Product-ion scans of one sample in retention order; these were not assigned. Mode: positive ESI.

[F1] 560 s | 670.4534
667.414 = 12
668.417 = 5
670.455 = 100

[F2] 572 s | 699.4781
599.498 = 6
603.530 = 4
699.481 = 100

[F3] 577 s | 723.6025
723.489 = 4
723.600 = 100

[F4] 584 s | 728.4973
117.092 = 3
728.500 = 100

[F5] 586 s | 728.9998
727.492 = 8
729.000 = 100

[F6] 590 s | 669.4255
622.032 = 5
667.402 = 15
669.430 = 100

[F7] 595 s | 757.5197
184.076 = 7
563.373 = 3
575.504 = 8
755.458 = 11
757.519 = 100

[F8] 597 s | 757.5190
184.072 = 13
337.111 = 2
447.293 = 2
575.505 = 4
755.466 = 7
757.518 = 100

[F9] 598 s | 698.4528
87.045 = 6
598.485 = 5
599.501 = 4
675.448 = 9
676.468 = 4
698.449 = 100

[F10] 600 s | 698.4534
599.507 = 2
675.445 = 6
675.947 = 5
676.448 = 5
698.448 = 100

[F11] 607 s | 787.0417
184.073 = 12
447.288 = 3
563.377 = 3
621.405 = 3
785.493 = 3
785.536 = 7
787.043 = 100

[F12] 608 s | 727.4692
704.473 = 6
704.969 = 3
727.471 = 100

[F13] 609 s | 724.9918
685.440 = 41
704.471 = 100
705.478 = 54

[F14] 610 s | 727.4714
87.043 = 4
200.124 = 2
533.353 = 2
704.472 = 4
704.975 = 7
705.464 = 3
707.453 = 3
727.470 = 100

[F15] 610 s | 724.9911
87.044 = 72
601.510 = 55
704.468 = 100

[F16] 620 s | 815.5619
157.102 = 3
175.128 = 2
184.075 = 3
186.122 = 2
337.103 = 5
338.117 = 2
505.344 = 2
621.416 = 2
815.560 = 100

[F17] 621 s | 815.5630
184.076 = 2
337.104 = 3
447.292 = 2
505.347 = 2
679.467 = 2
686.612 = 2
687.628 = 2
737.492 = 2
815.560 = 100

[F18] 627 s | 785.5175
184.072 = 5
200.119 = 4
475.299 = 5
533.334 = 4
659.607 = 5
660.610 = 4
783.038 = 5
785.515 = 100

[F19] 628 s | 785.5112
184.075 = 5
475.291 = 3
533.328 = 2
591.375 = 5
764.017 = 2
785.513 = 100

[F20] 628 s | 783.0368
87.045 = 99
184.071 = 79
417.255 = 95
533.329 = 61
591.377 = 57
707.463 = 56
762.499 = 100
762.998 = 65
763.524 = 70

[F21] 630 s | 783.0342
184.074 = 66
475.289 = 69
533.336 = 93
762.506 = 100
763.018 = 67

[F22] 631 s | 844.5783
175.133 = 3
184.072 = 22
679.453 = 3
737.498 = 3
842.655 = 7
844.580 = 100

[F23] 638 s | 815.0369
87.046 = 6
417.241 = 2
475.283 = 3
533.329 = 3
591.368 = 3
649.422 = 2
687.625 = 2
707.458 = 3
708.448 = 3
765.493 = 2
791.532 = 3
792.027 = 3
815.036 = 100

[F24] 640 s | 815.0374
87.044 = 3
200.123 = 3
417.249 = 4
475.288 = 4
476.290 = 2
533.331 = 4
591.375 = 4
649.405 = 3
707.457 = 3
765.488 = 2
815.035 = 100

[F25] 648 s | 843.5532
87.044 = 2
157.120 = 4
184.074 = 6
200.121 = 2
417.245 = 6
475.291 = 3
533.334 = 3
591.373 = 4
649.419 = 3
707.451 = 3
843.554 = 100

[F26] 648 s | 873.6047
99.080 = 4
175.134 = 3
447.298 = 4
505.349 = 3
597.478 = 2
795.529 = 2
873.603 = 100

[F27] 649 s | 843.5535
87.043 = 3
184.072 = 9
200.123 = 2
229.141 = 3
475.288 = 2
591.371 = 5
649.412 = 2
707.457 = 4
765.494 = 4
766.497 = 2
820.542 = 2
824.551 = 2
841.081 = 2
843.556 = 100

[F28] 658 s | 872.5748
87.045 = 2
115.075 = 2
157.120 = 3
200.121 = 3
359.212 = 3
417.252 = 3
475.282 = 4
533.332 = 4
592.384 = 2
649.418 = 5
707.451 = 3
765.493 = 2
766.511 = 2
823.546 = 3
850.086 = 2
870.102 = 3
872.579 = 100

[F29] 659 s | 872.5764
87.045 = 4
229.134 = 2
319.195 = 2
417.249 = 2
475.291 = 5
533.327 = 3
591.375 = 3
649.414 = 5
707.453 = 3
870.601 = 2
872.576 = 100

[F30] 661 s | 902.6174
186.126 = 5
447.288 = 5
679.455 = 3
737.503 = 3
795.547 = 4
902.625 = 100

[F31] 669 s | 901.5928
101.096 = 3
157.119 = 3
175.134 = 3
203.129 = 5
359.204 = 3
475.290 = 6
533.321 = 3
591.379 = 4
649.412 = 5
707.456 = 4
765.492 = 4
823.556 = 4
881.586 = 3
899.119 = 4
899.612 = 3
901.597 = 100

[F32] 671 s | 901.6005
157.128 = 4
533.329 = 4
649.411 = 5
707.452 = 4
708.473 = 4
823.523 = 4
899.614 = 4
901.596 = 100

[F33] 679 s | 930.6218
87.045 = 5
186.125 = 3
233.175 = 4
273.195 = 3
335.152 = 7
337.164 = 9
475.288 = 4
533.339 = 3
597.491 = 11
598.486 = 9
599.506 = 17
600.507 = 12
601.521 = 10
602.521 = 5
649.412 = 5
765.495 = 4
928.144 = 5
930.618 = 100

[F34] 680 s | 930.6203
200.117 = 3
225.042 = 3
265.256 = 3
335.152 = 6
337.167 = 10
339.160 = 4
475.288 = 6
597.486 = 13
598.494 = 7
599.507 = 11
600.506 = 5
601.517 = 15
602.527 = 5
649.416 = 3
707.454 = 5
765.497 = 3
928.641 = 7
930.618 = 100

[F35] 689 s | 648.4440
438.783 = 6
648.443 = 100

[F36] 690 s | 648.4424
409.262 = 4
648.441 = 100

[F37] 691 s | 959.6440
87.045 = 3
99.079 = 4
115.075 = 3
117.089 = 4
186.121 = 3
447.300 = 3
649.418 = 5
707.459 = 3
737.514 = 3
957.181 = 3
959.639 = 100

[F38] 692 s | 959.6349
157.120 = 6
475.280 = 4
649.405 = 4
765.508 = 4
795.549 = 3
959.641 = 100

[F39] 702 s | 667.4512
666.767 = 29
667.102 = 35
667.451 = 89
667.788 = 100

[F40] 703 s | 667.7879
651.436 = 9
662.077 = 3
665.542 = 3
667.786 = 100

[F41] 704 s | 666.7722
311.296 = 11
651.436 = 15
652.097 = 15
666.770 = 100

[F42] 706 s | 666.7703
311.295 = 8
467.811 = 8
505.324 = 8
651.421 = 9
651.776 = 8
666.770 = 100

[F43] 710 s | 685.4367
684.438 = 1
685.436 = 100

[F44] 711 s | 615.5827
612.619 = 4
615.580 = 100

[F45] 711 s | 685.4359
685.230 = 1
685.437 = 100

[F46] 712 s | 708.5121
205.107 = 5
439.204 = 14
495.265 = 56
496.275 = 15
497.270 = 5
551.327 = 91
552.330 = 44
553.320 = 8
607.392 = 99
608.393 = 61
609.404 = 7
663.456 = 100
664.462 = 40
665.460 = 13

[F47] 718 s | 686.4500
475.296 = 4
670.785 = 3
671.112 = 7
684.463 = 3
686.449 = 100

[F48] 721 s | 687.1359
351.228 = 2
447.295 = 2
467.310 = 2
510.324 = 2
670.788 = 4
679.464 = 2
685.441 = 17
687.135 = 100

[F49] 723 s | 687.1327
481.303 = 2
545.360 = 2
670.779 = 2
685.438 = 14
687.135 = 100

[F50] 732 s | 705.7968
687.466 = 6
690.137 = 5
705.802 = 100

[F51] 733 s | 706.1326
690.796 = 8
706.136 = 100

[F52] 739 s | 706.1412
467.314 = 4
706.145 = 100

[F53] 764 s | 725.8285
685.433 = 9
725.828 = 100

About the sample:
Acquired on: maXis
Method: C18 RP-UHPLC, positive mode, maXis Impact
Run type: blank
Dataset: GFOP - Food - Plate12 fruit vegetable
